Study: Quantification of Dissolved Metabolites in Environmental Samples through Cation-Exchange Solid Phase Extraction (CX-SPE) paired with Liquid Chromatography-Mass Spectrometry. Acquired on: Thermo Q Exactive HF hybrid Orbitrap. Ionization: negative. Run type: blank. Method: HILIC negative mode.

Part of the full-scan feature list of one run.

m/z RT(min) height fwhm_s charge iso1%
145.051 3.66 6.3e5 8 - -
82.029 3.66 4.6e5 13 - -
68.013 3.66 4.1e5 18 - -
173.986 3.74 4.7e6 6 1 5
227.997 3.78 3.5e6 6 1 10
147.067 3.78 3.7e5 5 - -
65.013 3.80 9.9e5 8 - -
114.935 3.80 7.9e5 6 - -
92.024 3.80 7.2e5 8 - -
121.051 3.80 6.2e5 5 - -
107.043 3.80 5.6e5 4 - -
148.051 3.80 4.2e5 5 - -
163.062 3.80 4.0e5 9 - -
169.976 3.82 5.6e6 9 1 2
139.965 3.82 8.8e5 9 - -
107.036 3.83 4.3e5 4 - -
83.024 3.86 1.5e6 17 - -
269.042 3.86 1.3e6 7 1 11
115.039 3.89 4.1e5 51 1 9
183.008 3.91 6.2e5 22 2 16
114.935 3.99 8.0e5 9 - -
106.040 4.07 1.1e7 9 1 5
107.035 4.07 1.6e6 9 - -
132.056 4.07 1.1e6 10 - -
120.056 4.07 7.1e5 9 - -
145.051 4.07 6.5e5 9 - -
121.051 4.07 5.7e5 11 - -
130.040 4.07 5.6e5 8 - -
105.045 4.07 5.6e5 9 - -
133.051 4.07 4.9e5 9 - -
163.062 4.07 4.4e5 10 1 9
171.067 4.07 4.4e5 11 1 9
118.040 4.07 4.3e5 8 - -
136.051 4.07 4.1e5 10 - -
131.035 4.07 4.0e5 8 - -
157.051 4.07 4.0e5 9 - -
159.067 4.07 3.7e5 5 - -
115.026 4.10 4.2e6 14 1 4
114.019 4.10 2.3e6 15 - -
170.996 4.14 4.0e5 120 - -
114.935 4.17 7.9e5 23 - -
139.006 4.21 4.2e5 101 - -
91.029 4.44 1.1e6 14 - -
131.035 4.44 4.7e5 12 - -
61.001 4.50 4.2e5 35 - -
114.935 4.55 7.3e5 8 - -
172.957 4.58 8.7e5 115 - -
91.029 4.61 8.4e5 18 - -
133.051 4.61 4.0e5 16 - -
114.935 4.72 6.5e5 10 - -
227.997 4.82 1.2e6 37 1 9
114.935 4.91 5.9e5 14 - -
124.983 5.04 3.9e5 7 - -
61.978 5.10 5.2e5 15 - -
146.965 5.16 3.4e6 20 - -
248.894 5.16 8.4e5 12 - -
130.040 5.16 5.1e5 7 - -
121.051 5.16 4.8e5 9 - -
133.051 5.16 4.4e5 9 - -
131.035 5.16 4.2e5 9 - -
273.077 5.17 1.2e6 12 1 9
65.013 5.17 1.2e6 5 - -
107.043 5.17 5.5e5 8 - -
163.062 5.17 4.0e5 10 - -
186.078 5.17 3.8e5 19 - -
61.987 5.19 2.9e8 12 1 0
62.984 5.19 1.3e6 12 - -
124.983 5.21 5.9e5 11 - -
61.001 5.21 3.8e5 12 - -
61.996 5.22 7.3e5 15 - -
114.935 5.22 5.9e5 16 - -
179.087 5.30 5.5e6 14 1 7
65.013 5.30 1.2e6 8 - -
92.024 5.30 8.1e5 8 - -
68.013 5.30 4.8e5 8 - -
120.056 5.30 4.7e5 15 - -
180.094 5.31 7.2e5 15 - -
106.040 5.35 1.2e7 9 - -
83.024 5.35 1.9e6 11 1 3
107.035 5.35 1.7e6 9 1 5
109.040 5.35 1.6e6 8 - -
91.029 5.35 1.3e6 9 - -
132.056 5.35 1.1e6 9 - -
82.040 5.35 1.0e6 8 - -
145.051 5.35 8.0e5 9 1 7
81.045 5.35 5.7e5 8 - -
105.045 5.35 5.5e5 14 - -
136.051 5.35 5.1e5 12 - -
148.051 5.35 4.6e5 8 - -
110.035 5.35 4.2e5 8 - -
82.029 5.35 4.0e5 8 - -
118.040 5.35 4.0e5 13 - -
150.067 5.35 3.9e5 8 - -
147.067 5.35 3.8e5 8 - -
89.023 5.49 4.2e5 7 - -
114.935 5.55 5.7e5 15 - -
114.935 5.61 5.7e5 6 - -
61.987 5.68 2.7e6 21 - -
91.029 5.72 9.2e5 5 - -
91.029 5.79 1.0e6 7 - -
200.002 5.80 1.8e6 16 1 8
106.040 5.85 1.0e7 7 1 5
89.023 5.85 1.3e6 30 1 4
145.051 5.85 5.8e5 7 - -
121.051 5.85 5.5e5 22 - -
130.040 5.85 5.1e5 7 1 6
133.051 5.85 5.0e5 7 - -
148.051 5.85 4.0e5 13 1 10
147.067 5.85 3.8e5 6 - -
183.004 5.93 6.0e5 14 - -
255.233 5.99 2.4e6 567 - -
61.987 6.10 2.4e6 8 - -
106.040 6.15 1.2e7 5 1 5
107.035 6.15 1.9e6 5 - -
109.040 6.15 1.5e6 5 - -
91.029 6.15 1.3e6 6 - -
120.056 6.15 7.5e5 5 - -
121.051 6.15 7.5e5 4 - -
145.051 6.15 7.2e5 4 - -
105.045 6.15 6.3e5 4 - -
130.040 6.15 5.8e5 4 1 9
163.062 6.15 4.9e5 6 - -
118.040 6.15 4.9e5 5 - -
131.036 6.15 4.6e5 4 - -
148.051 6.15 4.4e5 5 - -
159.067 6.15 4.0e5 4 - -
147.067 6.15 4.0e5 4 - -
134.035 6.15 3.9e5 4 - -
65.013 6.30 1.2e6 6 - -
91.029 6.30 1.2e6 5 - -
120.056 6.30 6.6e5 6 1 7
145.051 6.30 5.8e5 12 - -
121.051 6.30 5.8e5 5 - -
130.040 6.30 4.8e5 10 - -
131.036 6.30 4.3e5 5 - -
123.055 6.30 4.2e5 17 - -
118.040 6.30 4.2e5 7 - -
133.051 6.30 4.2e5 16 - -
68.013 6.30 4.0e5 11 - -
122.035 6.30 3.7e5 4 - -
114.935 6.32 4.4e5 17 - -
256.237 6.32 4.4e5 553 - -
61.987 6.35 2.2e6 5 - -
91.029 6.46 9.3e5 24 - -
200.002 6.83 4.4e7 15 1 8
221.984 6.83 5.2e5 15 - -
411.091 6.83 4.0e5 16 1 18
132.056 6.94 8.4e5 5 - -
120.056 6.94 5.2e5 9 - -
121.051 6.94 5.2e5 3 - -
114.935 6.94 4.0e5 33 - -
133.051 6.94 3.9e5 4 - -
61.987 6.96 2.9e6 36 - -
188.004 6.96 6.8e5 25 2 21
65.013 7.02 6.4e5 5 - -
61.987 7.05 2.4e6 14 - -
122.975 7.05 6.5e5 47 - -
114.935 7.24 3.9e5 12 - -
61.987 7.35 3.3e6 12 - -
256.087 7.35 4.0e5 69 1 10
203.489 7.40 9.1e5 8 2 14
122.975 7.40 7.1e5 53 - -
194.994 7.40 5.7e5 9 2 20
114.935 7.40 3.7e5 48 - -
114.019 7.41 1.2e6 7 1 5
214.018 7.41 8.5e5 7 1 9
128.034 7.44 1.1e6 16 1 6
139.006 7.44 6.6e5 62 - -
166.054 7.47 3.0e7 626 1 5
248.974 7.47 2.6e7 472 1 2
106.040 7.47 1.9e7 4 1 5
107.035 7.47 9.0e6 4 1 4
132.056 7.47 6.2e6 4 1 7
61.987 7.47 5.0e6 4 - -
121.051 7.47 3.6e6 3 - -
131.036 7.47 3.4e6 3 - -
145.051 7.47 3.3e6 4 1 7
171.067 7.47 3.3e6 3 1 9
109.040 7.47 3.2e6 4 1 4
130.040 7.47 3.1e6 4 - -
118.040 7.47 2.8e6 4 - -
157.051 7.47 2.8e6 4 - -
133.051 7.47 2.7e6 4 - -
91.029 7.47 2.5e6 4 1 5
200.002 7.47 1.9e6 3 - -
147.067 7.47 1.8e6 3 - -
134.035 7.47 1.8e6 4 - -
159.067 7.47 1.8e6 4 - -
90.009 7.47 1.7e6 4 - -
148.051 7.47 1.7e6 4 1 7
105.045 7.47 1.5e6 4 - -
173.083 7.47 1.4e6 3 - -
82.040 7.47 1.4e6 5 - -
175.062 7.47 1.3e6 4 - -
163.062 7.47 1.2e6 4 - -
144.056 7.47 1.2e6 3 - -
200.094 7.47 1.2e6 4 - -
186.078 7.47 1.1e6 4 - -
146.072 7.47 1.1e6 4 - -
135.067 7.47 1.1e6 3 - -
122.035 7.47 1.0e6 4 - -
172.062 7.47 9.7e5 4 - -
136.051 7.47 9.6e5 4 - -
150.067 7.47 9.3e5 4 - -
237.125 7.47 9.0e5 4 1 9
162.067 7.47 8.8e5 4 - -
198.078 7.47 8.8e5 5 - -
185.083 7.47 8.6e5 4 - -
189.078 7.47 8.3e5 4 - -
123.056 7.47 7.7e5 4 - -
92.024 7.47 7.6e5 4 - -
225.090 7.47 6.9e5 6 - -
184.062 7.47 6.9e5 4 - -
96.959 7.47 6.8e5 4 - -
210.079 7.47 6.7e5 3 - -
133.040 7.47 6.6e5 6 - -
183.067 7.47 6.2e5 5 - -
177.078 7.47 6.1e5 4 - -
119.024 7.47 6.1e5 4 - -
201.078 7.47 6.0e5 4 - -
202.073 7.47 5.8e5 3 - -
216.089 7.47 5.7e5 3 - -
116.024 7.47 5.7e5 4 - -
160.051 7.47 5.4e5 5 - -
178.062 7.47 5.4e5 5 - -
149.046 7.47 5.3e5 4 - -
187.062 7.47 5.3e5 4 - -
156.056 7.47 5.1e5 5 - -
108.056 7.47 5.1e5 4 - -
138.067 7.47 5.0e5 4 - -
158.072 7.47 4.9e5 4 - -
139.965 7.47 4.9e5 5 - -
81.045 7.47 4.8e5 6 - -
124.051 7.47 4.7e5 4 - -
161.046 7.47 4.7e5 4 - -
161.083 7.47 4.6e5 4 - -
160.062 7.47 4.5e5 3 - -
158.047 7.47 4.5e5 6 - -
191.094 7.47 4.4e5 6 - -
95.024 7.47 4.4e5 4 - -
135.056 7.47 4.2e5 5 - -
173.046 7.47 4.2e5 4 - -
146.035 7.47 3.9e5 4 - -
89.013 7.47 3.9e5 5 - -
190.073 7.47 3.9e5 5 - -
228.089 7.47 3.9e5 6 - -
134.072 7.47 3.8e5 5 - -
182.047 7.47 3.8e5 7 - -
196.064 7.47 3.7e5 4 - -
203.094 7.47 3.7e5 4 - -
206.047 7.49 5.7e5 242 1 10
66.009 7.49 4.4e5 6 - -
179.057 7.49 4.1e5 6 - -
61.987 7.52 3.2e6 79 - -
193.050 7.53 8.9e5 16 1 9
137.024 7.63 4.5e5 11 1 10
172.991 7.75 5.1e6 10 1 6
228.034 7.80 8.8e5 13 1 8
65.013 7.91 7.5e5 9 - -
68.013 7.91 4.1e5 9 - -
131.035 7.91 4.1e5 9 - -
75.008 7.94 8.7e5 20 - -
170.996 8.08 6.0e5 143 - -
142.916 8.34 7.8e5 10 - -
140.918 8.36 7.2e5 10 - -
254.882 8.36 6.3e5 12 - -
252.884 8.36 5.9e5 10 - -
80.916 8.38 6.9e6 10 - -
78.918 8.38 6.0e6 10 - -
96.976 8.55 8.5e5 408 - -
145.051 8.62 7.0e5 7 1 8
136.051 8.62 3.8e5 7 - -
152.002 8.64 5.7e5 10 - -
167.997 8.73 1.6e6 10 1 3
165.981 8.78 7.6e5 11 - -
120.959 8.90 7.1e5 10 - -
137.986 8.92 1.7e7 11 1 2
61.987 8.97 2.1e6 39 - -
107.035 9.04 1.7e6 22 - -
91.029 9.04 9.1e5 22 - -
145.051 9.04 7.1e5 22 - -
120.056 9.04 5.7e5 21 1 5
105.045 9.04 4.9e5 21 - -
131.035 9.04 4.8e5 5 - -
130.040 9.04 4.6e5 8 - -
118.040 9.04 4.4e5 21 - -
163.062 9.04 4.1e5 5 - -
123.055 9.04 3.7e5 22 - -
171.067 9.06 4.6e5 27 1 12
100.985 9.06 4.6e5 187 - -
154.947 9.08 1.3e6 49 - -
172.957 9.09 3.1e6 50 - -
65.013 9.12 5.2e5 16 - -
92.024 9.12 4.8e5 22 - -
187.097 9.29 6.5e5 22 - -
288.910 9.29 4.2e5 15 - -
208.935 9.31 3.6e6 11 - -
88.003 9.31 1.7e6 8 1 2
246.058 9.31 1.6e6 10 1 7
210.932 9.31 1.4e6 11 - -
96.969 9.31 8.6e5 10 - -
169.833 9.31 4.1e5 12 - -
98.966 9.31 3.9e5 10 - -
196.065 9.33 5.1e5 10 1 10
92.927 9.33 4.9e5 9 - -
132.867 9.33 3.7e5 12 - -
286.913 9.36 9.1e5 15 - -
241.010 9.36 4.2e5 11 1 10
80.964 9.51 9.1e5 134 - -
100.985 9.54 5.2e5 10 - -
61.987 9.56 1.1e7 4 - -
106.040 9.56 8.3e6 10 1 5
107.035 9.56 7.7e6 4 1 4
132.056 9.56 3.4e6 4 1 7
121.051 9.56 3.0e6 4 - -
109.040 9.56 2.7e6 9 1 4
145.051 9.56 2.3e6 4 1 7
82.040 9.56 1.8e6 4 - -
83.024 9.56 1.6e6 19 - -
131.035 9.56 1.5e6 4 - -
133.051 9.56 1.4e6 4 1 5
66.009 9.56 1.4e6 5 - -
118.040 9.56 1.3e6 4 - -
171.067 9.56 1.2e6 4 1 8
148.051 9.56 1.2e6 4 1 8
120.056 9.56 1.2e6 7 - -
159.067 9.56 1.2e6 4 - -
91.029 9.56 1.2e6 11 1 5
163.062 9.56 1.1e6 6 1 8
134.035 9.56 1.1e6 4 - -
157.051 9.56 1.0e6 4 1 8
136.051 9.56 1.0e6 3 - -
147.067 9.56 9.4e5 4 - -
122.035 9.56 9.2e5 4 - -
90.009 9.56 8.9e5 4 - -
130.040 9.56 8.8e5 6 1 6
135.067 9.56 7.8e5 4 - -
175.062 9.56 7.2e5 4 1 8
150.067 9.56 7.1e5 6 - -
206.047 9.56 7.1e5 55 - -
179.057 9.56 7.1e5 4 - -
105.045 9.56 6.7e5 10 - -
186.078 9.56 6.3e5 6 - -
200.094 9.56 6.2e5 4 - -
173.083 9.56 6.1e5 4 - -
108.019 9.56 6.1e5 4 - -
162.067 9.56 5.6e5 5 - -
123.055 9.56 5.6e5 10 - -
198.078 9.56 5.1e5 4 - -
199.007 9.56 5.1e5 6 - -
189.078 9.56 5.0e5 5 - -
92.024 9.56 5.0e5 16 - -
149.046 9.56 4.9e5 4 - -
146.072 9.56 4.7e5 4 - -
61.001 9.56 4.7e5 170 - -
172.062 9.56 4.7e5 4 - -
95.024 9.56 4.6e5 9 - -
202.073 9.56 4.6e5 4 - -
144.056 9.56 4.4e5 4 - -
124.051 9.56 4.3e5 6 - -
160.062 9.56 4.2e5 5 - -
177.078 9.56 4.2e5 6 - -
178.062 9.56 4.0e5 5 - -
138.067 9.56 3.9e5 9 - -
179.035 9.62 6.2e5 14 - -
65.013 9.65 6.0e5 12 - -
136.051 9.65 4.3e5 9 - -
96.976 9.97 8.4e5 69 - -
230.013 10.14 1.8e6 10 1 8
154.947 10.20 1.7e6 40 - -
210.004 10.20 6.3e5 8 1 10
128.032 10.33 1.6e6 13 1 2
95.975 10.37 2.0e6 8 - -
226.011 10.52 5.7e5 11 1 7
129.018 10.53 1.0e6 16 1 6
154.947 10.83 2.0e6 47 - -
195.051 10.83 1.2e6 27 1 8
115.003 10.90 1.3e6 16 1 5
143.034 10.93 9.7e5 17 1 8
65.013 10.94 5.0e5 11 - -
91.029 11.19 8.9e5 16 - -
190.991 11.19 4.9e5 17 - -
232.925 11.46 2.8e6 14 - -
96.976 11.46 1.8e6 31 - -
351.042 11.46 1.7e6 18 1 13
173.957 11.46 1.4e6 17 1 13
174.954 11.46 9.4e5 16 - -
310.903 11.46 5.8e5 11 - -
286.913 11.46 5.4e5 14 - -
155.946 11.46 5.3e5 17 1 15
96.984 11.46 4.2e5 35 - -
233.924 11.46 4.0e5 14 - -
78.966 11.46 3.9e5 25 - -
94.980 11.48 5.2e7 36 - -
172.957 11.48 1.3e7 18 - -
76.969 11.48 6.8e6 27 - -
154.947 11.48 5.3e6 18 - -
95.979 11.48 2.7e6 36 - -
194.906 11.48 5.3e5 11 - -
292.892 11.48 5.3e5 10 - -
